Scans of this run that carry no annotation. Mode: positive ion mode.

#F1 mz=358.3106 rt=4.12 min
mz = [98.9728, 152.0614, 214.9560, 229.0386, 256.9639, 274.9754, 297.9883, 341.0942, 358.3071]
ab = [5, 5, 5, 5, 77, 15, 4, 100, 99]

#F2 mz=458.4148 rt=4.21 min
mz = [88.1126, 155.0322, 156.0356, 173.0416, 174.0432, 285.1653, 286.1718, 397.2933, 398.2944, 416.3086, 423.3797, 441.3415, 458.4159]
ab = [98, 10, 5, 20, 8, 12, 11, 16, 100, 19, 7, 7, 38]

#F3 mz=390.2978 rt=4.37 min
mz = [129.0533, 130.0607, 149.0234, 203.1642, 229.1738, 232.1654, 311.2916, 314.1263, 332.1438, 349.3275, 355.2817, 360.3163, 373.3215, 390.3009]
ab = [20, 15, 24, 95, 29, 98, 17, 18, 15, 37, 59, 21, 45, 100]

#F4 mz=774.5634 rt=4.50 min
mz = [184.0732, 436.3098, 437.3130, 756.5508, 774.5598]
ab = [27, 12, 11, 100, 60]

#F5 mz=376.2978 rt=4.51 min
mz = [123.1175, 256.9613, 256.9790, 315.9991, 341.3058, 359.3112, 374.2765, 376.2933]
ab = [4, 36, 5, 19, 15, 18, 16, 100]

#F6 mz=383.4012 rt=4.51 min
mz = [59.0699, 98.9747, 215.1417, 231.2074, 338.3487, 383.4068]
ab = [100, 14, 55, 28, 68, 55]

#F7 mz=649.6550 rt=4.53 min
mz = [184.0739, 185.0762, 312.3259, 338.3410, 649.6596]
ab = [11, 14, 100, 20, 10]

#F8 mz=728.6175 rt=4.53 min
mz = [149.0231, 167.0340, 261.1505, 279.1591, 391.2838]
ab = [34, 11, 5, 11, 100]

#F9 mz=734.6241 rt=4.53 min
mz = [173.0432, 285.1663, 396.3911, 397.2924, 397.4027, 415.3032, 734.6285]
ab = [6, 10, 8, 100, 9, 18, 50]

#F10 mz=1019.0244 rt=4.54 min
mz = [343.3514, 344.3499, 681.6821, 1019.0139]
ab = [4, 100, 81, 18]

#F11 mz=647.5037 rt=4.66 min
mz = [184.0732, 647.5110]
ab = [65, 100]

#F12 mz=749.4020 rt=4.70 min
mz = [87.0563, 129.1028, 643.2930, 719.2763, 749.4047]
ab = [23, 97, 69, 13, 100]

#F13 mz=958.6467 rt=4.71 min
mz = [509.1864, 565.2487, 621.3090, 958.6425]
ab = [9, 12, 100, 30]

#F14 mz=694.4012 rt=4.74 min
mz = [74.0972, 579.5326, 621.2957, 694.3983]
ab = [12, 58, 5, 100]

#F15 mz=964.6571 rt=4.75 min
mz = [344.3501, 627.3171, 645.3272, 964.6479]
ab = [3, 53, 19, 100]

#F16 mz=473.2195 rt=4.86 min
mz = [147.0205, 147.1168, 165.0314, 229.0027, 305.0352, 361.0972, 417.1600, 473.2215]
ab = [13, 5, 5, 5, 6, 11, 100, 39]

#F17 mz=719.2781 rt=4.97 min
mz = [184.0731, 367.0981, 447.3341, 465.3440, 659.2715, 701.5402, 701.5673, 719.2772]
ab = [26, 1, 1, 10, 2, 1, 2, 100]

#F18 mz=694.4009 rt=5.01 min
mz = [74.0975, 579.5340, 694.3989]
ab = [8, 100, 80]

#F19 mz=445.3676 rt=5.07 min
mz = [59.0596, 91.0541, 97.1026, 139.0743, 151.0752, 277.1739, 316.1844, 319.2296, 399.3515, 445.3719]
ab = [4, 10, 11, 14, 13, 9, 10, 15, 11, 100]

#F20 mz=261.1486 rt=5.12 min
mz = [54.9901, 98.9754, 99.9791, 116.9855, 140.0030, 141.0066, 158.9968, 159.0325, 160.0017, 160.0370, 201.0317, 201.0747, 220.0604]
ab = [6, 100, 26, 7, 15, 10, 33, 21, 35, 15, 5, 10, 7]

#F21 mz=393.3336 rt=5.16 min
mz = [113.1303, 122.0352, 149.0232, 150.0266, 151.0296, 168.0282, 168.0410, 169.0332, 169.0436, 393.3319]
ab = [4, 4, 72, 55, 53, 3, 3, 5, 5, 100]

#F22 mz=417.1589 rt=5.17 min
mz = [86.0981, 147.1187, 162.9509, 228.9964, 271.2059, 279.1000, 338.8761, 348.2466, 357.2485, 387.2581, 400.2580, 417.1598]
ab = [3, 44, 37, 16, 17, 6, 19, 58, 59, 7, 21, 100]

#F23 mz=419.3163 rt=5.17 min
mz = [71.0873, 85.1037, 95.0882, 127.1440, 149.0243, 275.1587, 359.2570]
ab = [19, 6, 6, 31, 100, 11, 6]

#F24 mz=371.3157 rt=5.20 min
mz = [59.0625, 83.0893, 101.0571, 111.0400, 123.0803, 129.0530, 241.1898, 268.2632, 284.2975, 354.3367, 354.3621, 354.3784, 371.3118]
ab = [100, 7, 10, 8, 11, 61, 11, 12, 4, 32, 88, 23, 83]

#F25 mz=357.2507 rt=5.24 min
mz = [56.9693, 83.0865, 118.9241, 136.9305, 162.9406, 162.9496, 180.9455, 222.0267, 236.2464, 264.2675, 338.9630, 340.3560, 348.2446, 357.2503]
ab = [2, 2, 6, 2, 2, 7, 2, 6, 5, 3, 3, 26, 42, 100]

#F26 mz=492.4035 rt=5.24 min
mz = [60.0852, 88.1131, 102.1279, 307.1096, 357.2440, 363.1712, 397.0834, 419.2426, 475.1797, 475.2890, 492.4026]
ab = [5, 5, 100, 9, 9, 34, 5, 6, 6, 31, 41]

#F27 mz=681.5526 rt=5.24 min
mz = [468.4806, 474.4482, 498.4867, 622.4789, 681.5476]
ab = [3, 2, 21, 38, 100]

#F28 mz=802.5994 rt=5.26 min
mz = [184.0722, 784.5780, 802.5890]
ab = [25, 100, 47]

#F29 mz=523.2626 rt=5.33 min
mz = [107.0480, 131.0514, 131.0863, 132.1352, 141.0682, 144.0567, 159.0181, 159.0805, 215.0820, 253.1201, 357.2567, 361.2519, 523.2622]
ab = [11, 2, 6, 4, 3, 2, 7, 39, 8, 5, 2, 3, 100]

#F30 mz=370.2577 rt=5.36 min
mz = [88.1154, 118.9189, 136.9304, 162.9437, 166.0582, 180.9581, 222.0280, 252.1512, 262.2583, 353.3376, 361.2299, 361.2503, 370.2562]
ab = [2, 8, 4, 26, 6, 9, 13, 3, 24, 2, 2, 43, 100]

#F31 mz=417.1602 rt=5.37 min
mz = [147.1218, 215.1421, 279.0977, 305.0150, 357.2499, 361.0905, 417.1603]
ab = [12, 12, 2, 2, 20, 11, 100]

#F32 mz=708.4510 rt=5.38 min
mz = [88.1124, 492.4872, 501.4841, 519.4984, 524.5052, 525.5080, 621.3309, 621.3561, 648.5063, 649.4957, 678.4973, 678.9844, 706.2902, 708.4428]
ab = [17, 6, 5, 4, 7, 33, 6, 6, 3, 63, 6, 4, 5, 100]

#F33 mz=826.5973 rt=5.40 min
mz = [184.0730, 808.5839, 826.5941]
ab = [25, 100, 68]

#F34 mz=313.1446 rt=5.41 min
mz = [59.0619, 91.0555, 149.0242, 205.0846, 239.0659, 296.2035]
ab = [12, 88, 100, 43, 5, 6]

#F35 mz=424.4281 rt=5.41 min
mz = [59.0617, 239.1358, 239.1471, 407.3510, 407.3952, 424.4260]
ab = [100, 4, 11, 6, 8, 59]

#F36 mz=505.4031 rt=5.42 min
mz = [59.0625, 114.0653, 370.2583, 505.3964]
ab = [72, 9, 4, 100]

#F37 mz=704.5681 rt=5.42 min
mz = [124.9978, 184.0732, 185.0746, 186.0766, 187.0770, 686.5452, 701.5466, 704.5640]
ab = [1, 23, 11, 8, 1, 1, 1, 100]

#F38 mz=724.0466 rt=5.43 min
mz = [540.4741, 541.4743, 664.4630, 665.4684]
ab = [93, 32, 100, 45]

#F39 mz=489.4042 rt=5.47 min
mz = [59.0621, 165.0905, 328.2560, 335.1240, 341.0433, 360.2175, 406.2575, 431.3705, 472.3364, 489.4074]
ab = [27, 2, 10, 2, 3, 3, 2, 3, 13, 100]

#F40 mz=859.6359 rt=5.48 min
mz = [413.2664, 469.3527, 799.5266]
ab = [100, 22, 8]

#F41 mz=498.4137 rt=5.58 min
mz = [88.1141, 137.0975, 165.0906, 183.0992, 193.0826, 211.0959, 344.9445, 372.9711, 390.9736, 438.3186, 463.3813, 463.4052, 481.3639, 498.4168]
ab = [12, 6, 100, 9, 19, 46, 16, 28, 10, 16, 82, 5, 8, 11]

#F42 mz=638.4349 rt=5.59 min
mz = [88.1108, 223.0501, 453.1244, 509.1839, 565.2482, 621.3084, 638.4326]
ab = [4, 6, 8, 22, 16, 100, 19]

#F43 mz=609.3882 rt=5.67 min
mz = [59.0622, 184.0797, 609.3825]
ab = [16, 4, 100]

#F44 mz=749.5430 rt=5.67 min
mz = [184.0725, 185.0734, 566.4858, 690.4441, 690.4855, 691.5501]
ab = [14, 6, 56, 5, 100, 8]

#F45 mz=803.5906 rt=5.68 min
mz = [219.1746, 220.1780, 221.1807, 786.5333]
ab = [100, 80, 20, 26]

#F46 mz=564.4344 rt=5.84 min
mz = [55.0204, 120.9964, 193.0126, 289.1786, 361.2060, 379.2073, 417.3377, 445.3631, 547.3523, 547.4050, 547.5026, 564.4335]
ab = [4, 38, 36, 17, 8, 43, 28, 6, 10, 92, 13, 100]

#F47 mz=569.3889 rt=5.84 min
mz = [59.0612, 383.1456, 384.1485, 439.1923, 440.2100, 496.2718, 552.3338, 569.3868]
ab = [1, 5, 3, 2, 11, 22, 23, 100]

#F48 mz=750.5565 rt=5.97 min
mz = [184.0737, 392.3026, 502.5001, 542.4917, 609.4909, 666.4487, 666.4794, 666.5052, 703.5695, 725.5233, 725.5823, 729.5486, 729.8771, 750.5494]
ab = [26, 1, 3, 10, 14, 2, 4, 2, 13, 1, 2, 2, 4, 100]

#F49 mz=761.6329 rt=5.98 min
mz = [184.0743, 703.5712, 761.6252]
ab = [29, 100, 8]

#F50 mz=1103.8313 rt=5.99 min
mz = [666.4865, 667.4928, 703.5687, 703.5866, 725.5603, 726.5565, 778.5449, 779.5373, 780.5607, 865.5060, 1074.3508, 1103.8284]
ab = [13, 8, 6, 8, 66, 35, 15, 6, 3, 5, 6, 100]

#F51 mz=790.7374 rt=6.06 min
mz = [184.0733, 369.3523, 404.3879, 607.4679, 649.5184, 703.5781, 731.4607, 756.5538, 757.5569, 780.5529, 781.5565, 782.5689, 783.5706]
ab = [57, 100, 34, 32, 18, 11, 32, 18, 17, 41, 44, 57, 39]

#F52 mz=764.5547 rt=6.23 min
mz = [184.0735, 579.5349, 623.5034]
ab = [5, 16, 100]

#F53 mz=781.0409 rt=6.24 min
mz = [184.0736, 781.0519]
ab = [100, 6]

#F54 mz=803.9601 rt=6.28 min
mz = [184.0732, 185.0763, 621.4844, 745.4781, 782.5653, 783.5693, 784.5690]
ab = [60, 6, 5, 4, 91, 100, 27]

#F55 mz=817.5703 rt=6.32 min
mz = [184.0742, 185.0764, 758.5789, 759.5739, 782.5634, 783.5719, 784.5770, 785.5884, 806.5674, 807.5753, 809.5862]
ab = [36, 5, 6, 100, 5, 9, 8, 4, 6, 4, 6]

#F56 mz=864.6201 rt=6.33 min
mz = [184.0741, 806.5672]
ab = [16, 100]

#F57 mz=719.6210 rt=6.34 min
mz = [184.0728, 185.0759, 186.0777, 701.5860]
ab = [100, 28, 11, 4]

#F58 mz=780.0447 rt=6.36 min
mz = [184.0732, 185.0757, 758.5689, 759.5714, 760.5742]
ab = [66, 8, 74, 100, 45]

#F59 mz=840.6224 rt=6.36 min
mz = [184.0730, 782.5679, 840.6229]
ab = [16, 100, 13]

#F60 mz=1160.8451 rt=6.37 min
mz = [184.0715, 721.4706, 758.5670, 759.5738, 780.0947, 780.5486, 781.5524, 782.5734, 783.5738, 804.5538, 805.5548, 806.5781, 1160.8417]
ab = [19, 4, 100, 31, 4, 62, 36, 78, 17, 26, 22, 8, 62]

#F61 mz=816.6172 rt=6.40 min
mz = [184.0732, 758.5668, 816.6105]
ab = [20, 100, 21]

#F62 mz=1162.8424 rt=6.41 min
mz = [184.0735, 758.5670, 759.5719, 760.5807, 782.5650, 783.5709, 784.5744, 785.5798, 806.5707, 807.5743, 808.5815, 809.5841]
ab = [18, 100, 67, 16, 23, 31, 14, 4, 7, 9, 42, 19]

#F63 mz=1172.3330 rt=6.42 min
mz = [184.0739, 758.5654, 759.5729, 780.5455, 781.5676, 782.5676, 783.5865, 793.5941, 804.5516, 805.5543, 806.5386, 806.5703, 828.5519, 1172.3401]
ab = [21, 100, 12, 81, 13, 70, 13, 12, 80, 10, 9, 19, 18, 80]

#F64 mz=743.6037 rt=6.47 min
mz = [184.0734, 601.5139, 602.5220, 743.5953]
ab = [41, 8, 100, 92]

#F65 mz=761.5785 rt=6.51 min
mz = [184.0734, 185.0763, 186.0777, 761.5749]
ab = [24, 10, 8, 100]

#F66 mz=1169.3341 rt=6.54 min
mz = [184.0733, 758.5679, 759.5717, 760.5759, 761.5791, 780.5520, 781.5406, 782.5766, 783.5686, 784.5856, 785.5858, 786.5955, 787.5988, 1169.3335]
ab = [8, 21, 32, 20, 9, 2, 1, 3, 3, 11, 16, 9, 4, 100]

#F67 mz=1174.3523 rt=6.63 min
mz = [184.0733, 758.5661, 759.5718, 780.5500, 781.5504, 782.5674, 783.5757, 784.5843, 785.5875, 804.5462, 806.5636, 807.5732, 808.5834, 1174.3538]
ab = [28, 100, 30, 41, 20, 83, 16, 92, 15, 9, 63, 16, 44, 80]

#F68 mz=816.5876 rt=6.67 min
mz = [184.0732, 758.5679, 816.5909]
ab = [35, 100, 97]

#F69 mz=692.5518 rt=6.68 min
mz = [184.0731, 551.5119, 692.5561]
ab = [40, 10, 100]

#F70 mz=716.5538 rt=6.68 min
mz = [184.0731, 575.5032, 716.5467]
ab = [21, 50, 100]

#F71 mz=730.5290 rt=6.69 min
mz = [184.0728, 185.0763, 589.5162]
ab = [77, 7, 100]

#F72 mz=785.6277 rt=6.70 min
mz = [125.0001, 184.0727, 185.0760, 783.0740]
ab = [7, 100, 42, 10]

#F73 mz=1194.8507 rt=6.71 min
mz = [184.0717, 758.5583, 759.5576, 759.5840, 760.5554, 784.5850, 785.5881, 786.5868, 787.5875, 797.5756, 808.5773, 809.6030, 810.5912, 1194.8428]
ab = [11, 3, 3, 3, 3, 63, 64, 30, 5, 6, 8, 5, 6, 100]

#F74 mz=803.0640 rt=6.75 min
mz = [184.0732, 478.3259, 502.3196, 504.3412, 528.3401, 759.5798, 782.5581, 782.5820, 784.5756, 785.5877, 786.5524, 786.5880, 797.5864, 803.0554]
ab = [18, 7, 4, 4, 7, 3, 4, 6, 12, 8, 3, 4, 4, 100]

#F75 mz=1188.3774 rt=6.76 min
mz = [184.0733, 758.5694, 759.5777, 772.5836, 773.5887, 782.5658, 784.5851, 785.5887, 786.6008, 806.5688, 807.5656, 808.5814, 809.5856, 810.5979]
ab = [18, 12, 7, 10, 7, 9, 100, 32, 9, 10, 14, 48, 11, 10]

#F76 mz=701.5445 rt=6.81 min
mz = [184.0733, 266.2845, 267.2863, 279.2683, 280.2745, 337.2744, 338.2779, 364.2607, 365.2650, 460.2816, 461.2828, 560.5118, 683.5222]
ab = [20, 5, 5, 6, 4, 90, 100, 47, 41, 6, 5, 47, 8]

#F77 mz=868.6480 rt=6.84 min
mz = [184.0731, 810.5995, 868.6490]
ab = [13, 100, 20]

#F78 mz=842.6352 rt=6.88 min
mz = [184.0735, 784.5828]
ab = [17, 100]

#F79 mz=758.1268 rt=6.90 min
mz = [184.0737]
ab = [100]

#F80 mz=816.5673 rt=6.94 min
mz = [184.0735, 504.3502, 506.3615, 550.3339, 633.5164, 688.4509, 757.5154, 758.5671]
ab = [91, 5, 4, 7, 14, 5, 72, 100]

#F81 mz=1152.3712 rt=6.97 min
mz = [184.0726, 734.5643, 758.5675, 760.5831, 761.5881, 762.5884, 782.5679, 783.5703, 784.5784, 785.5931, 810.6056, 1152.3705]
ab = [13, 7, 5, 100, 26, 7, 11, 17, 41, 5, 7, 23]

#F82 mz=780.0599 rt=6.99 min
mz = [184.0730, 478.3294, 504.3444, 505.3426, 597.4806, 638.5608, 651.9417, 758.5596, 760.5845, 761.5817, 780.0594]
ab = [84, 9, 9, 6, 4, 4, 7, 20, 48, 8, 100]

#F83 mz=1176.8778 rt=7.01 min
mz = [184.0727, 760.5861, 761.5860, 782.5618, 783.5643, 784.5751, 786.5960, 787.6059, 810.5985, 811.6010, 832.5835, 833.5783, 834.5828, 1176.8678]
ab = [25, 87, 34, 51, 33, 16, 34, 9, 47, 23, 20, 12, 10, 100]

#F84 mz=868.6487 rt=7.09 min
mz = [184.0730, 810.5992, 868.6497]
ab = [15, 100, 21]

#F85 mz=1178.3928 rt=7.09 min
mz = [184.0731, 760.5849, 761.5878, 782.5751, 784.5823, 786.5969, 787.6049, 788.5967, 808.5762, 809.5890, 810.5974, 811.6019, 1178.3778]
ab = [18, 71, 12, 6, 10, 100, 22, 6, 9, 6, 71, 10, 26]

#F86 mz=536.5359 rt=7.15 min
mz = [253.2690, 254.2747, 264.2690, 265.2713, 266.2751, 281.0507, 282.2789, 283.2871, 284.2776, 506.5195, 518.5266, 536.5298]
ab = [4, 3, 23, 38, 17, 3, 3, 2, 2, 2, 8, 100]

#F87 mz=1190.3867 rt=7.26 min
mz = [184.0735, 574.5146, 639.4946, 760.5793, 786.5969, 787.6027, 808.5803, 809.5864, 810.5981, 811.5913, 812.5912, 832.5948, 833.5917, 1190.3752]
ab = [13, 5, 9, 16, 83, 10, 88, 21, 23, 5, 5, 7, 5, 100]

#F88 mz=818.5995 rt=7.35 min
mz = [184.0726, 758.4998, 759.5308, 760.5829, 818.6035]
ab = [22, 4, 1, 10, 100]

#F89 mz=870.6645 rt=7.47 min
mz = [184.0728, 812.6160, 870.6523]
ab = [15, 100, 32]

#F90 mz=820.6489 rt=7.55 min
mz = [184.0736, 762.6001, 812.6172]
ab = [78, 100, 8]

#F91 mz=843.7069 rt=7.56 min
mz = [184.0742, 785.6533, 843.7007]
ab = [25, 100, 12]

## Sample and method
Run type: pooled QC
Method: positive mode
Project: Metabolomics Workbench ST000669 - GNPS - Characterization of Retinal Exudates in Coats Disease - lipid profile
